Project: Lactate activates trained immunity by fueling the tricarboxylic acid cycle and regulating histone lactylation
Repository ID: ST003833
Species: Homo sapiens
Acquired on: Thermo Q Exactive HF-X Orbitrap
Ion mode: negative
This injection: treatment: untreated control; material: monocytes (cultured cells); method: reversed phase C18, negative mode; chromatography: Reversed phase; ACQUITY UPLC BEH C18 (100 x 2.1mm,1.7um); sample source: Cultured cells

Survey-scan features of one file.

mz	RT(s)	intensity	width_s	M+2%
115.040	51	5.9e4	2	-
112.024	51	3.4e4	3	-
75.009	52	1.3e5	5	-
140.987	53	4.7e4	8	-
151.540	53	4.6e3	3	-
126.905	54	6.5e4	5	-
115.040	54	5.5e4	8	-
126.936	54	4.8e4	5	-
105.020	54	4.5e4	8	-
128.933	54	3.1e4	5	-
108.021	54	8.4e3	5	-
117.020	55	3.8e4	11	-
82.946	55	2.2e4	5	-
84.943	55	1.3e4	6	-
130.930	55	4.6e3	5	-
94.981	55	4.5e4	3	-
111.022	56	7.8e3	6	-
103.004	56	6.2e3	14	-
140.083	58	4.9e3	6	-
127.040	59	9.2e4	6	-
142.051	59	7.6e4	7	-
102.949	59	4.6e4	14	-
99.045	59	4.4e4	5	-
83.050	59	2.7e4	7	-
101.025	59	6.9e4	12	-
94.981	59	5.1e4	4	-
116.072	60	9.1e4	4	-
90.028	60	7.1e4	3	-
108.021	60	1.4e4	3	-
155.035	60	1.2e4	12	-
111.045	60	7.5e3	8	-
95.025	60	7.3e3	44	-
111.009	60	6.2e3	41	-
117.056	61	1.2e5	8	-
126.031	61	2.7e4	23	-
90.028	62	6.2e4	8	-
92.026	62	1.6e4	3	-
135.042	62	1.4e4	3	-
150.993	62	1.1e4	4	-
159.067	62	5.6e3	20	-
136.040	62	4.7e3	5	-
151.000	62	4.6e3	8	-
140.011	63	4.6e3	6	-
112.986	63	1.3e5	6	-
79.958	63	5.9e3	7	-
75.009	64	1.1e5	6	-
131.091	64	4.1e4	6	-
154.999	64	2.6e4	6	-
108.021	64	2.1e4	3	-
127.004	64	9.0e3	14	-
144.031	64	6.4e3	6	-
136.029	64	7.4e4	5	-
140.987	64	5.1e4	10	-
99.045	64	2.4e4	58	-
92.026	64	2.2e4	2	-
150.516	64	8.7e3	11	-
94.981	65	5.7e4	5	-
150.019	65	9.4e3	4	-
108.021	66	1.8e4	4	-
116.072	67	6.2e4	4	-
150.019	68	9.8e3	6	-
88.041	68	9.8e4	6	-
131.085	68	5.3e3	2	-
101.025	69	6.2e4	10	-
134.110	69	3.4e4	12	-
87.009	69	3.2e4	14	-
105.020	69	1.7e4	3	-
132.092	69	1.1e4	8	-
75.009	70	1.2e5	3	-
151.023	70	3.1e4	2	-
94.981	70	7.9e4	6	-
132.031	70	1.2e4	14	-
131.091	71	1.4e5	6	-
110.025	71	1.0e4	60	-
122.025	71	4.1e4	38	-
126.031	72	2.7e4	16	-
105.020	73	1.9e4	4	-
116.072	73	5.9e4	8	-
118.041	75	6.5e3	19	-
88.988	75	3.8e4	3	-
105.020	75	2.2e4	3	-
90.028	76	4.4e4	5	-
122.025	76	4.1e4	7	-
121.030	76	2.0e4	48	-
151.040	76	8.5e3	2	-
130.091	76	1.3e4	4	-
88.988	77	3.5e4	2	-
76.012	77	4.7e3	62	-
94.981	77	8.8e4	7	-
76.970	77	1.3e4	13	-
130.984	78	7.4e3	7	-
124.008	79	1.4e5	10	-
90.028	79	4.2e4	2	-
131.035	79	1.8e4	125	-
75.009	79	1.4e5	4	-
126.031	80	2.6e4	7	-
101.025	81	5.3e4	5	-
116.072	81	4.7e4	4	-
138.988	81	1.1e4	22	-
145.051	82	2.1e4	2	-
96.970	82	1.3e5	6	-
102.949	82	5.6e4	11	-
140.987	82	6.7e4	17	-
94.981	83	1.0e5	7	-
138.988	83	9.1e3	3	-
140.987	84	6.6e4	4	-
112.986	84	4.4e4	7	-
90.028	84	3.5e4	3	-
145.051	84	2.1e4	2	-
145.942	84	5.1e3	84	-
124.008	85	1.2e5	4	-
102.949	85	5.7e4	3	-
144.944	85	1.7e4	219	-
101.025	86	5.4e4	4	-
124.041	86	4.1e4	2	-
145.051	86	2.4e4	9	-
151.027	87	1.3e5	12	-
105.020	87	2.2e4	12	-
101.025	87	5.2e4	4	-
126.031	88	2.4e4	4	-
146.083	88	6.8e3	21	-
96.970	89	1.1e5	2	-
116.072	89	4.1e4	3	-
124.008	89	9.9e4	2	-
147.940	89	6.3e3	80	-
118.041	92	6.3e3	29	-
124.008	92	1.2e5	3	-
112.052	93	7.3e4	22	-
140.987	93	6.8e4	8	-
133.015	93	6.7e4	5	-
102.949	93	6.1e4	8	-
111.020	93	5.9e4	11	-
101.025	93	5.3e4	4	-
112.986	93	4.3e4	12	-
127.015	93	3.1e4	62	-
87.009	93	2.9e4	34	-
136.041	93	5.2e3	36	-
96.970	93	1.1e5	16	-
138.988	93	1.1e4	20	-
130.958	94	5.2e3	35	-
122.025	94	3.7e4	12	-
126.031	94	2.7e4	17	-
102.949	95	5.8e4	4	-
90.028	95	3.2e4	1	-
94.981	95	1.1e5	3	-
151.008	95	5.9e3	34	-
76.970	96	1.6e4	24	-
133.015	96	6.0e4	7	-
105.020	96	2.7e4	6	-
135.032	97	2.1e4	3	-
116.072	97	4.0e4	5	-
102.949	98	5.3e4	7	-
111.020	98	5.5e4	6	-
101.025	98	5.3e4	3	-
88.041	98	5.2e4	11	-
122.025	98	3.8e4	32	-
145.051	98	2.0e4	11	-
126.002	98	1.2e4	12	-
140.987	99	6.8e4	7	-
135.032	99	2.2e4	5	-
96.978	100	4.7e3	29	-
78.959	100	1.6e4	3	-
116.072	101	3.3e4	2	-
133.015	101	5.3e4	8	-
101.025	101	5.1e4	3	-
94.981	101	1.2e5	2	-
128.018	101	9.0e3	24	-
111.020	102	5.0e4	6	-
125.036	102	1.5e4	25	-
112.986	104	3.8e4	2	-
94.981	104	1.1e5	4	-
135.032	105	2.2e4	2	-
76.970	105	1.8e4	5	-
151.062	105	4.5e3	4	-
116.072	105	4.1e4	5	-
128.036	105	2.1e4	98	-
124.041	105	4.5e4	11	-
105.020	105	2.5e4	8	-
112.938	105	1.7e4	19	-
145.015	105	8.3e3	45	-
144.046	105	6.2e3	75	-
135.032	105	2.1e4	2	-
126.905	105	1.6e4	12	-
78.959	106	1.9e4	4	-
140.987	106	6.7e4	5	-
94.981	107	1.1e5	9	-
90.028	107	2.4e4	2	-
102.949	107	5.2e4	4	-
119.037	107	1.7e4	2	-
130.088	108	1.0e5	4	-
145.051	108	1.6e4	2	-
150.043	108	4.7e3	3	-
96.970	109	8.5e4	9	-
130.088	110	9.6e4	4	-
133.015	110	4.4e4	3	-
126.031	110	2.6e4	18	-
145.051	110	1.9e4	1	-
101.025	110	5.3e4	6	-
124.041	110	4.2e4	14	-
116.072	110	3.6e4	4	-
